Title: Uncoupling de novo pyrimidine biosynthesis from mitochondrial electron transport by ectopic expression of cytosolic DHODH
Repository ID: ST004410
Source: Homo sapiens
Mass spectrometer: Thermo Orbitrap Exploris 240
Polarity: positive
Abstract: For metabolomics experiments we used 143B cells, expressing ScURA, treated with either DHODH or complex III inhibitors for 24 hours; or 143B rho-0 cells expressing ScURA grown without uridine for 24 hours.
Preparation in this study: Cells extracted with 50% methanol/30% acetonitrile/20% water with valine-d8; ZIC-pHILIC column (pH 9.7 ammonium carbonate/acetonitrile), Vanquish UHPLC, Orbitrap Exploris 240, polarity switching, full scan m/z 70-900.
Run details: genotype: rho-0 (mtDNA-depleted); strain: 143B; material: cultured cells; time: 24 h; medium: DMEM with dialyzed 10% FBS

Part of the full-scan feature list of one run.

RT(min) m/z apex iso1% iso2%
8.00 76.039 1.2e6 - -
8.02 186.077 7.0e6 7 -
8.02 184.066 3.5e6 - -
8.03 185.076 4.9e7 2 1
8.03 184.078 6.4e6 - -
8.03 184.077 6.2e6 - -
8.03 367.151 1.4e6 - -
8.05 550.206 1.1e7 18 3
8.05 427.106 4.0e6 - -
8.05 578.227 2.2e6 22 -
8.05 184.081 1.9e6 - -
8.05 125.000 1.2e6 - -
8.06 184.069 5.7e6 18 3
8.06 389.121 3.2e6 - -
8.08 185.077 3.0e7 - -
8.08 206.055 4.3e6 6 -
8.08 147.076 4.0e6 - -
8.13 206.055 4.3e6 - -
8.17 100.076 2.6e6 - -
8.24 171.113 2.0e6 - -
8.24 258.110 1.4e6 - -
8.25 134.045 1.2e6 4 -
8.30 399.144 2.2e7 16 4
8.33 100.076 2.6e6 - -
8.36 104.071 3.0e6 - -
8.42 365.106 2.7e6 14 3
8.44 171.113 1.9e6 - -
8.45 104.071 3.6e6 5 -
8.45 234.077 1.6e6 7 5
8.47 194.085 1.9e6 - -
8.48 608.089 1.6e6 19 5
8.53 212.095 1.6e7 0 -
8.55 428.037 8.7e6 11 2
8.55 277.139 2.0e6 13 -
8.56 450.019 2.0e6 11 2
8.61 104.071 3.1e6 - -
8.66 100.076 2.5e6 - -
8.66 171.113 1.7e6 - -
8.66 194.085 1.3e6 - -
8.73 438.843 1.6e6 - -
8.78 416.860 3.9e6 5 3
8.83 335.074 1.5e6 10 3
8.84 144.982 2.2e6 5 47
8.84 98.984 1.2e6 - -
8.84 617.949 1.2e6 - -
8.89 176.971 1.4e6 - -
8.94 176.971 1.4e6 - -
8.94 74.096 1.3e6 - -
8.97 100.076 2.6e6 - -
8.97 223.075 2.2e6 8 5
9.22 104.107 3.2e6 - -
9.22 100.076 2.5e6 - -
9.24 212.095 1.4e7 0 5
9.25 242.642 3.8e6 - -
9.25 529.985 2.1e6 10 -
9.25 194.085 1.8e6 9 -
9.27 184.073 2.2e6 - -
9.27 529.973 1.2e6 21 13
9.28 508.003 1.8e7 11 3
9.31 242.642 4.7e6 24 -
9.35 177.051 1.7e7 6 1
9.35 134.045 1.1e7 5 1
9.35 159.040 1.5e6 6 -
9.36 104.107 5.7e6 - -
9.36 104.071 2.6e6 5 -
9.36 74.096 1.6e6 - -
9.38 199.033 9.3e6 5 1
9.38 171.113 2.3e6 - -
9.38 221.014 1.5e6 - -
9.38 190.107 1.2e6 - -
9.44 283.019 1.2e6 7 -
9.45 277.103 1.4e6 9 -
9.52 265.112 2.2e6 13 -
9.55 74.096 1.6e6 - -
9.67 171.113 1.6e6 - -
9.86 74.096 2.1e6 - -
9.88 714.643 1.4e6 - -
9.93 74.096 2.4e6 - -
9.93 714.727 1.3e6 - -
9.99 74.096 2.4e6 - -
9.99 100.076 2.4e6 - -
9.99 171.113 1.5e6 - -
9.99 194.085 1.2e6 - -
10.02 444.032 1.8e6 10 2
10.08 100.076 2.5e6 - -
10.11 171.113 1.7e6 - -
10.16 100.076 2.4e6 - -
10.19 74.096 2.9e6 - -
10.30 194.085 1.2e6 - -
10.32 306.093 5.1e6 11 1
10.32 328.075 2.6e6 10 2
10.43 74.096 3.3e6 - -
10.55 100.076 2.5e6 - -
10.59 171.113 1.4e6 - -
10.63 196.118 1.5e6 - -
10.65 523.998 2.7e6 10 3
10.65 104.071 1.3e6 - -
10.66 171.113 1.4e6 - -
10.71 196.118 2.2e6 - -
10.73 74.096 4.1e6 - -
10.88 100.076 2.3e6 - -
10.96 137.071 2.3e6 - -
11.01 137.071 5.8e6 - -
11.02 176.971 1.4e6 - -
11.10 156.077 2.6e6 7 -
11.10 100.076 2.6e6 - -
11.10 171.113 1.4e6 - -
11.10 246.181 1.2e6 13 -
11.12 176.971 1.8e6 - -
11.17 198.953 1.2e6 - -
11.20 137.071 2.2e7 8 -
11.20 171.113 1.5e6 - -
11.21 137.071 2.2e7 8 -
11.24 176.971 2.3e6 - -
11.27 198.953 1.2e6 - -
11.32 100.076 2.4e6 - -
11.34 156.077 2.5e6 - -
11.35 176.971 2.7e6 - -
11.38 147.113 2.1e6 7 -
11.38 194.085 1.3e6 - -
11.40 100.076 2.5e6 - -
11.45 74.096 5.3e6 - -
11.45 171.113 1.5e6 - -
11.51 100.076 2.4e6 - -
11.56 176.971 3.3e6 - -
11.57 100.076 2.4e6 - -
11.59 74.096 5.7e6 - -
11.63 74.096 5.6e6 - -
11.71 74.096 6.0e6 - -
11.71 198.953 1.5e6 - -
11.73 100.076 2.5e6 - -
11.73 194.085 1.3e6 - -
11.74 175.119 9.9e6 - -
11.77 146.165 1.9e6 - -
11.77 128.954 1.3e6 - -
11.79 175.119 1.0e7 7 -
11.87 74.096 6.2e6 - -
11.87 198.953 1.6e6 - -
11.88 171.113 1.6e6 - -
11.90 220.935 1.3e6 - -
11.98 198.953 1.7e6 - -
11.99 104.071 1.2e6 - -
12.02 171.113 1.4e6 - -
12.04 100.076 2.5e6 - -
12.04 194.085 1.3e6 - -
12.06 176.971 4.9e6 - -
12.12 194.084 1.2e6 - -
12.15 74.096 6.0e6 - -
12.15 100.076 2.5e6 - -
12.17 276.196 1.5e6 20 -
12.17 171.113 1.4e6 - -
12.20 74.096 6.5e6 - -
12.20 176.971 4.9e6 - -
12.24 74.096 6.3e6 - -
12.29 194.085 1.3e6 - -
12.31 176.971 5.2e6 - -
12.32 100.076 2.5e6 - -
12.38 74.096 6.8e6 5 -
12.38 171.113 1.4e6 - -
12.38 194.085 1.3e6 - -
12.43 100.076 2.6e6 - -
12.48 171.113 1.4e6 - -
12.49 198.953 1.7e6 - -
12.51 176.971 5.5e6 - -
12.52 100.076 2.5e6 - -
12.54 74.096 6.5e6 - -
12.60 198.953 1.7e6 - -
12.60 171.113 1.4e6 - -
12.63 100.076 2.4e6 - -
12.71 194.085 1.3e6 - -
12.74 198.953 1.7e6 - -
12.76 171.113 1.4e6 - -
12.77 100.076 2.6e6 - -
12.79 198.953 1.9e6 - -
12.85 74.096 6.5e6 - -
12.85 176.971 6.0e6 - -
12.93 74.096 6.8e6 - -
12.93 100.076 2.7e6 - -
12.93 171.113 1.4e6 - -
12.98 352.935 4.6e6 3 -
12.99 176.971 6.3e6 - -
13.02 74.096 6.4e6 - -
13.09 171.113 1.4e6 - -
13.15 74.096 6.6e6 - -
13.15 198.953 1.9e6 - -
13.16 100.076 2.6e6 - -
13.18 194.085 1.4e6 - -
13.19 176.971 6.4e6 - -
13.32 100.076 2.7e6 - -
13.32 171.113 1.4e6 - -
13.37 74.096 6.3e6 - -
13.43 194.085 1.4e6 - -
13.48 176.971 6.7e6 - -
13.51 171.113 1.3e6 - -
13.52 74.096 6.4e6 - -
13.52 194.085 1.5e6 - -
13.54 176.971 6.5e6 - -
13.55 74.096 6.2e6 - -
13.57 194.085 1.4e6 - -
13.59 171.113 1.4e6 - -
13.68 198.953 2.0e6 - -
13.69 100.076 2.7e6 - -
13.71 74.096 6.2e6 - -
13.73 171.113 1.4e6 - -
13.76 74.096 5.7e6 - -
13.77 171.113 1.3e6 - -
13.79 74.096 6.0e6 - -
13.87 74.096 6.3e6 - -
13.87 100.076 2.8e6 - -
13.90 198.953 2.1e6 - -
13.91 176.971 6.6e6 - -
13.93 100.076 2.6e6 - -
13.96 171.113 1.5e6 - -
14.02 374.917 1.8e6 - -
14.05 74.096 6.0e6 - -
14.07 100.076 2.6e6 - -
14.07 220.935 1.4e6 - -
14.10 74.096 5.2e6 - -
14.10 198.953 2.3e6 - -
14.15 171.113 1.4e6 - -
14.16 396.899 1.4e6 - -
14.19 220.935 2.5e6 1 1
14.21 74.096 5.7e6 - -
14.21 242.917 1.9e6 - -
14.22 264.899 1.6e6 - -
14.24 128.954 2.8e6 - -
14.26 100.076 2.7e6 - -
14.27 62.982 1.3e6 - -
14.30 198.953 1.5e6 - -
14.32 62.982 6.2e6 - -
14.32 146.165 1.7e6 - -
14.37 128.953 9.5e7 - -
14.41 146.165 1.7e6 - -
14.51 341.886 2.1e6 - -
14.51 842.804 1.4e6 - -
14.52 658.775 4.3e6 - -
14.52 581.838 1.4e6 16 -
14.52 804.758 1.2e6 16 -
14.52 749.803 1.2e6 - -
14.54 446.846 2.8e7 - -
14.54 654.830 7.5e6 9 -
14.54 464.883 6.6e6 7 4
14.54 614.811 5.2e6 8 5
14.54 398.885 2.7e6 5 -
14.54 694.848 2.3e6 11 8
14.54 696.821 1.9e6 - -
14.54 811.804 1.7e6 - -
14.54 707.812 1.6e6 - -
14.54 791.794 1.2e6 21 -
14.55 128.953 1.4e8 - -
14.55 62.982 2.3e7 - -
14.55 318.900 2.2e7 - -
14.55 402.883 1.7e7 5 3
14.55 552.811 1.2e7 7 4
14.55 570.847 9.8e6 8 5
14.55 526.883 6.2e6 8 4
14.55 314.903 4.9e6 3 -
14.55 636.793 4.6e6 9 5
14.55 738.812 4.0e6 - -
14.55 800.813 3.7e6 - -
14.55 822.795 2.9e6 17 -
14.55 420.867 2.7e6 5 -
14.55 884.795 2.3e6 - -
14.55 727.821 2.2e6 12 -
14.55 685.830 1.8e6 12 -
14.55 758.821 1.7e6 14 -
14.55 623.830 1.5e6 12 -
14.55 853.795 1.5e6 - -
14.57 234.918 1.2e8 2 1
14.57 274.910 1.1e8 3 1
14.57 168.946 5.4e7 1 -
14.57 380.875 3.5e7 4 2
14.57 486.839 1.5e7 - -
14.57 486.865 1.1e7 6 -
14.57 358.893 8.1e6 - -
14.57 530.829 7.4e6 6 3
14.57 632.848 6.4e6 11 6
14.57 548.865 6.1e6 - -
14.57 716.830 5.6e6 12 5
14.57 296.918 5.2e6 5 2
14.57 769.812 2.4e6 - -
14.57 610.866 2.2e6 8 6
14.57 760.794 1.9e6 - -
14.57 780.803 1.7e6 - -
14.57 612.839 1.7e6 - -
14.57 665.821 1.6e6 - -
14.57 541.820 1.5e6 - -
14.57 778.831 1.4e6 16 -
14.57 643.839 1.3e6 - -
14.57 674.839 1.3e6 12 -
14.57 634.820 1.3e6 16 -
14.57 698.768 1.2e6 - -
14.57 718.803 1.2e6 13 -
14.58 128.954 1.4e8 1 1
14.58 340.882 5.8e7 - -
14.58 424.865 1.9e7 5 3
14.58 208.939 9.1e6 - -
14.58 508.847 8.6e6 7 -
14.58 252.928 7.9e6 - -
14.58 592.829 7.0e6 10 -
14.58 676.812 5.9e6 - -
14.58 592.804 4.2e6 7 9
14.58 698.794 3.7e6 - -
14.58 354.895 1.9e6 - -
14.58 782.776 1.6e6 11 -
14.58 764.739 1.5e6 - -
14.60 720.776 2.0e6 - -
14.60 447.850 1.5e6 48 -
14.61 100.076 2.1e6 - -
14.66 144.927 1.7e6 - -
14.66 146.165 1.7e6 - -
14.66 184.920 1.3e6 - -
14.68 62.982 2.2e7 - -
14.68 242.917 1.3e6 - -
14.69 100.076 2.5e6 - -
14.72 128.953 8.7e7 - -
14.72 144.927 1.1e7 - -
14.74 396.849 3.2e6 4 6
14.74 462.820 1.8e6 - -
14.74 418.857 1.3e6 6 8
14.75 290.884 9.1e6 3 7
14.75 356.856 4.6e6 3 6
14.75 160.901 2.4e6 - -
14.75 334.874 2.3e6 4 7
14.77 250.892 1.2e7 3 8
14.79 184.920 6.4e6 1 8
14.79 78.956 5.1e6 - -
14.79 100.076 2.6e6 - -
14.80 144.927 1.7e7 1 7
14.80 74.096 3.9e6 - -
14.80 372.830 1.7e6 4 15
14.82 266.866 5.2e6 2 15
14.82 306.858 3.5e6 2 14
14.83 94.930 3.0e6 - -
14.85 78.956 5.8e6 - -
14.85 200.894 2.9e6 - -
14.86 160.901 1.3e7 1 15
14.86 176.875 3.1e6 1 -
14.86 282.840 2.3e6 3 23
14.86 322.832 1.4e6 - -
14.89 74.096 4.2e6 - -
14.89 94.930 3.7e6 - -
14.89 176.875 3.6e6 1 20
14.91 146.165 1.7e6 - -
14.94 144.928 5.5e6 - -
14.94 78.956 3.6e6 - -
14.97 176.971 2.1e6 - -
14.99 74.096 3.9e6 - -
15.00 100.076 2.7e6 - -
15.08 74.096 4.3e6 - -
15.13 74.096 4.1e6 - -
15.19 128.954 3.0e6 - -
15.22 74.096 4.4e6 - -
15.29 234.918 1.8e6 3 -
15.30 274.910 1.5e6 - -
15.32 198.953 1.3e6 - -
15.43 171.113 1.3e6 - -
15.49 198.953 1.3e6 - -
15.51 176.971 3.8e6 - -
15.51 171.113 1.3e6 - -
15.57 171.113 1.2e6 - -
15.63 176.971 4.2e6 - -
15.63 220.935 1.6e6 - -
15.65 74.096 3.9e6 - -
15.68 242.917 1.3e6 - -
15.70 176.971 4.5e6 - -
15.71 74.096 4.4e6 - -
15.76 74.096 4.3e6 - -
15.76 171.113 1.3e6 - -
15.81 74.096 4.5e6 - -
15.85 220.935 1.9e6 1 -
15.87 198.953 1.9e6 - -
15.95 100.076 2.8e6 - -
15.95 198.953 2.1e6 - -
15.99 220.935 1.7e6 - -
15.99 171.113 1.4e6 - -
16.01 74.096 4.4e6 - -
16.01 194.085 1.3e6 - -
16.06 176.971 6.3e6 - -
16.10 198.953 2.3e6 - -
16.10 194.085 1.4e6 - -
16.18 100.076 2.8e6 - -
16.20 74.096 4.4e6 - -
16.20 171.113 1.4e6 - -
16.25 194.085 1.7e6 - -
16.28 100.076 2.8e6 - -
16.37 176.971 7.0e6 - -
16.42 171.113 1.5e6 - -
16.43 194.085 1.9e6 - -
16.45 74.096 4.3e6 - -
16.46 176.971 7.1e6 - -
16.48 374.917 1.6e6 - -
16.57 100.076 2.8e6 - -
16.65 171.113 1.5e6 - -
16.68 100.076 2.9e6 - -
16.70 194.085 2.0e6 - -
16.85 176.971 7.2e6 1 2
16.85 100.076 2.9e6 - -
16.87 352.935 3.0e6 3 -
16.89 100.076 2.9e6 - -
